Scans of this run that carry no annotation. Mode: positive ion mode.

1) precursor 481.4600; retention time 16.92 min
Ion m/z,int
217.054,0.05
338.102,0.37
339.055,0.12
362.116,1.00
393.178,0.05
394.149,0.13
395.959,0.02
404.086,0.30
404.177,0.05
404.409,0.07
410.089,0.12
436.174,0.01

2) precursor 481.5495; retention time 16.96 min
Ion m/z,int
305.992,0.07
309.085,0.08
328.018,0.03
338.025,0.33
338.192,0.15
349.270,0.04
362.116,1.00
363.175,0.33
382.098,0.14
393.086,0.18
394.126,0.17
404.074,0.44
404.937,0.18
405.158,0.21
436.241,0.10
437.181,0.02
464.210,0.01

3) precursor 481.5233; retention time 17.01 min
Ion m/z,int
221.959,0.02
269.145,0.02
270.987,0.01
327.241,0.03
328.068,1.00
329.021,0.15
338.068,0.45
339.086,0.06
362.073,0.28
362.288,0.01
363.148,0.14
382.076,0.23
383.148,0.04
393.115,0.02
394.123,0.08
395.086,0.08
404.148,0.08
405.121,0.21
422.242,0.13
425.117,0.06
463.205,0.07
464.117,0.08
472.272,0.08

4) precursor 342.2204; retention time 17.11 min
Ion m/z,int
212.106,0.38
213.108,0.08
230.100,0.13
285.211,0.06
298.055,0.07
324.222,1.00
325.137,0.03
332.742,0.19

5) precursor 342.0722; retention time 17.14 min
Ion m/z,int
212.050,0.37
213.086,0.17
226.267,0.01
226.992,0.08
230.006,0.15
231.054,0.04
237.930,0.11
246.023,0.04
281.117,0.08
288.086,0.02
294.177,0.01
295.992,0.05
323.025,0.12
324.194,1.00
325.149,0.03
332.117,0.07

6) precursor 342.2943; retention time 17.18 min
Ion m/z,int
212.018,0.17
216.085,0.06
217.898,0.07
230.058,0.08
231.149,0.07
251.084,0.02
268.242,0.09
269.148,0.20
279.086,0.10
315.242,0.02
324.138,1.00
325.231,0.62

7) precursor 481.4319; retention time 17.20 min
Ion m/z,int
257.086,0.04
272.121,0.13
274.046,0.08
284.146,0.12
289.213,0.04
309.898,0.04
323.242,0.04
327.033,0.06
328.090,1.00
329.050,0.31
336.055,0.06
338.225,0.11
339.033,0.05
352.160,0.04
361.999,0.07
366.065,0.04
379.086,0.04
382.090,0.06
389.055,0.04
390.086,0.23
393.273,0.04
394.679,0.07
397.682,0.04
405.134,0.05
408.680,0.03
411.117,0.06
424.711,0.10
425.051,0.05
435.806,0.09
454.242,0.04
459.776,0.06
460.492,0.04
463.134,0.12
464.152,0.29
471.674,0.04
472.680,0.08

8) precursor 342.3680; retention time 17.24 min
Ion m/z,int
212.172,0.01
216.898,0.19
226.210,0.12
242.961,0.09
270.054,0.03
282.992,0.17
296.273,0.23
297.055,0.04
300.101,0.07
300.259,0.04
315.180,0.09
324.093,1.00
324.293,0.32
325.022,0.04
325.319,0.09

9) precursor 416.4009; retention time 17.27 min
Ion m/z,int
208.085,0.05
211.023,0.09
213.148,0.08
215.025,0.06
219.038,0.08
225.087,0.18
230.244,0.06
231.086,0.14
231.992,0.06
237.086,0.09
246.950,0.11
255.162,0.46
264.053,0.06
267.140,0.20
277.238,0.07
285.183,0.20
314.121,0.47
324.103,0.64
337.115,0.18
342.023,0.14
343.060,0.09
343.281,0.09
344.180,0.11
354.165,0.21
362.305,0.05
366.336,0.08
372.206,0.11
380.101,0.06
381.114,0.08
391.679,0.05
398.125,1.00
398.463,0.07
399.067,0.68
406.727,0.11
409.242,0.06
409.498,0.06

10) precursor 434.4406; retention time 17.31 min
Ion m/z,int
218.050,0.06
219.129,0.03
237.113,0.06
238.049,0.04
248.073,0.73
249.104,0.09
260.109,0.01
261.058,0.01
277.144,0.02
281.074,0.01
285.148,0.01
287.052,0.11
288.107,0.25
288.999,0.06
289.171,0.03
293.198,0.02
295.094,0.10
306.134,1.00
307.147,0.10
317.242,0.02
318.242,0.01
320.055,0.01
326.086,0.02
334.203,0.03
335.104,0.02
346.057,0.02
363.117,0.01
373.117,0.01
398.230,0.02
399.167,0.01
416.211,0.48
417.224,0.10

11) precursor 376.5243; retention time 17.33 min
Ion m/z,int
201.041,0.18
203.106,0.06
213.126,0.12
219.073,0.29
221.904,0.08
223.085,0.05
225.179,0.07
228.117,0.10
231.117,0.07
236.023,0.07
237.082,0.11
243.260,0.14
244.044,0.10
246.992,0.07
261.148,0.18
263.086,0.06
269.305,0.06
274.028,0.07
276.242,0.09
281.148,0.06
283.148,0.11
284.179,0.05
292.117,0.08
305.287,0.11
307.024,0.05
313.165,0.07
322.117,0.05
323.127,0.23
325.992,0.06
340.108,0.23
341.167,0.66
342.122,0.10
348.053,0.16
358.198,1.00
359.190,0.89
367.086,0.07

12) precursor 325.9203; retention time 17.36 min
Ion m/z,int
213.039,0.95
214.141,0.17
230.004,1.00
235.961,0.08
238.141,0.09
240.990,0.04
248.053,0.02
251.160,0.30
252.023,0.15
264.148,0.06
264.992,0.05
270.179,0.06
280.122,0.14
292.055,0.06
298.038,0.20
308.066,0.79
309.043,0.28
310.051,0.03
316.117,0.26

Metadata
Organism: Salinispora
MS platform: amaZon X
Preparation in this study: Crude extracts of Salinispora cultures analysed by LC-MS/MS in positive mode on an amaZon X ion-trap instrument.
Material: crude extract of culture
Method: positive mode, amaZon X ion trap
Study: Salinispora species from Brazil
